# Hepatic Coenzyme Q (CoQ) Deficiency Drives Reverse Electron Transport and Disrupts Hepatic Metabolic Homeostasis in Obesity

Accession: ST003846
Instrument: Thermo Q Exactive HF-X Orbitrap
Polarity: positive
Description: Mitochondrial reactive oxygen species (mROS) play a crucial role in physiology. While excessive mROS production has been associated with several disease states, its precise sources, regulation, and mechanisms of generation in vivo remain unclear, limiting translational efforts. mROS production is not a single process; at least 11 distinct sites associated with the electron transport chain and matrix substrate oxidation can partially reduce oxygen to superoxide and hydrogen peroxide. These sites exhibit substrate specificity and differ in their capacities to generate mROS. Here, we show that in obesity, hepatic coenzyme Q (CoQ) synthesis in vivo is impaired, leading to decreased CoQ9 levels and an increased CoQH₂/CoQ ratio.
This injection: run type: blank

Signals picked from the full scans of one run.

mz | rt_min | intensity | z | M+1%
171.993 | 19.14 | 2.1e4 | - | -
419.316 | 19.14 | 1.3e4 | - | -
173.992 | 19.14 | 1.2e4 | - | -
178.159 | 19.14 | 1.0e4 | - | -
421.335 | 19.14 | 9.3e3 | - | -
293.209 | 19.14 | 7.3e3 | - | -
157.170 | 19.16 | 1.6e4 | - | -
81.045 | 19.16 | 1.2e4 | - | -
195.149 | 19.16 | 1.2e4 | - | -
325.144 | 19.16 | 9.6e3 | - | -
116.097 | 19.16 | 8.5e3 | - | -
338.163 | 19.16 | 8.2e3 | - | -
377.849 | 19.16 | 8.1e3 | - | -
127.076 | 19.16 | 7.7e3 | - | -
181.170 | 19.16 | 7.7e3 | - | -
195.222 | 19.16 | 7.1e3 | - | -
283.088 | 19.16 | 5.9e3 | - | -
195.172 | 19.19 | 1.9e4 | - | -
297.096 | 19.19 | 1.8e4 | - | -
153.101 | 19.19 | 1.2e4 | - | -
101.060 | 19.19 | 1.0e4 | - | -
182.118 | 19.19 | 9.7e3 | - | -
154.123 | 19.19 | 9.3e3 | - | -
219.112 | 19.19 | 8.3e3 | - | -
97.065 | 19.19 | 8.1e3 | - | -
262.924 | 19.19 | 8.1e3 | - | -
706.586 | 19.21 | 3.6e4 | - | -
236.128 | 19.21 | 1.1e4 | - | -
283.081 | 19.21 | 6.9e3 | - | -
216.982 | 19.24 | 1.2e4 | - | -
209.165 | 19.24 | 1.0e4 | - | -
244.191 | 19.26 | 1.2e4 | - | -
298.930 | 19.26 | 1.1e4 | - | -
110.097 | 19.26 | 8.1e3 | - | -
181.134 | 19.26 | 6.1e3 | - | -
79.019 | 19.28 | 1.5e4 | - | -
175.090 | 19.28 | 1.1e4 | - | -
275.095 | 19.28 | 9.7e3 | - | -
314.142 | 19.28 | 8.1e3 | - | -
290.106 | 19.28 | 7.9e3 | - | -
125.091 | 19.31 | 1.1e4 | - | -
213.153 | 19.33 | 2.0e4 | - | -
161.108 | 19.33 | 1.5e4 | - | -
236.864 | 19.33 | 1.5e4 | - | -
294.228 | 19.33 | 1.4e4 | - | -
215.126 | 19.33 | 1.2e4 | - | -
126.092 | 19.33 | 1.2e4 | - | -
168.150 | 19.33 | 7.0e3 | - | -
155.143 | 19.35 | 1.2e4 | - | -
188.958 | 19.35 | 1.1e4 | - | -
198.130 | 19.35 | 9.0e3 | - | -
399.251 | 19.35 | 7.0e3 | - | -
195.024 | 19.35 | 5.8e3 | - | -
701.631 | 19.38 | 3.7e4 | - | -
111.922 | 19.38 | 1.8e4 | - | -
339.874 | 19.38 | 1.4e4 | - | -
258.180 | 19.38 | 1.3e4 | - | -
707.590 | 19.38 | 1.1e4 | - | -
277.201 | 19.38 | 1.1e4 | - | -
415.254 | 19.38 | 8.4e3 | - | -
283.263 | 19.38 | 8.3e3 | - | -
277.890 | 19.38 | 8.0e3 | - | -
251.945 | 19.38 | 7.9e3 | - | -
149.931 | 19.40 | 3.5e4 | - | -
238.863 | 19.40 | 1.2e4 | - | -
190.957 | 19.40 | 1.2e4 | - | -
259.191 | 19.40 | 1.0e4 | - | -
350.187 | 19.40 | 9.7e3 | - | -
114.070 | 19.40 | 8.2e3 | - | -
346.946 | 19.40 | 7.0e3 | - | -
111.056 | 19.40 | 6.7e3 | - | -
92.038 | 19.42 | 1.2e4 | - | -
121.029 | 19.42 | 9.8e3 | - | -
81.521 | 19.42 | 9.6e3 | - | -
279.889 | 19.42 | 9.4e3 | - | -
81.045 | 19.45 | 1.1e4 | - | -
226.108 | 19.45 | 8.7e3 | - | -
219.899 | 19.45 | 7.4e3 | - | -
278.108 | 19.45 | 7.0e3 | - | -
78.956 | 19.47 | 5.5e3 | - | -
279.094 | 19.49 | 8.4e3 | - | -
149.107 | 19.49 | 8.1e3 | - | -
182.191 | 19.51 | 1.3e4 | - | -
115.089 | 19.51 | 1.1e4 | - | -
239.216 | 19.54 | 1.8e4 | - | -
372.231 | 19.54 | 1.1e4 | - | -
193.170 | 19.54 | 9.7e3 | - | -
185.081 | 19.54 | 8.8e3 | - | -
221.897 | 19.54 | 7.4e3 | - | -
86.097 | 19.54 | 7.3e3 | - | -
242.175 | 19.54 | 6.6e3 | - | -
124.076 | 19.56 | 9.9e3 | - | -
187.126 | 19.56 | 7.6e3 | - | -
110.097 | 19.56 | 7.0e3 | - | -
239.082 | 19.59 | 1.6e4 | - | -
121.085 | 19.59 | 1.0e4 | - | -
336.153 | 19.59 | 5.7e3 | - | -
189.020 | 19.61 | 1.5e4 | - | -
285.182 | 19.61 | 1.2e4 | - | -
346.132 | 19.61 | 1.0e4 | - | -
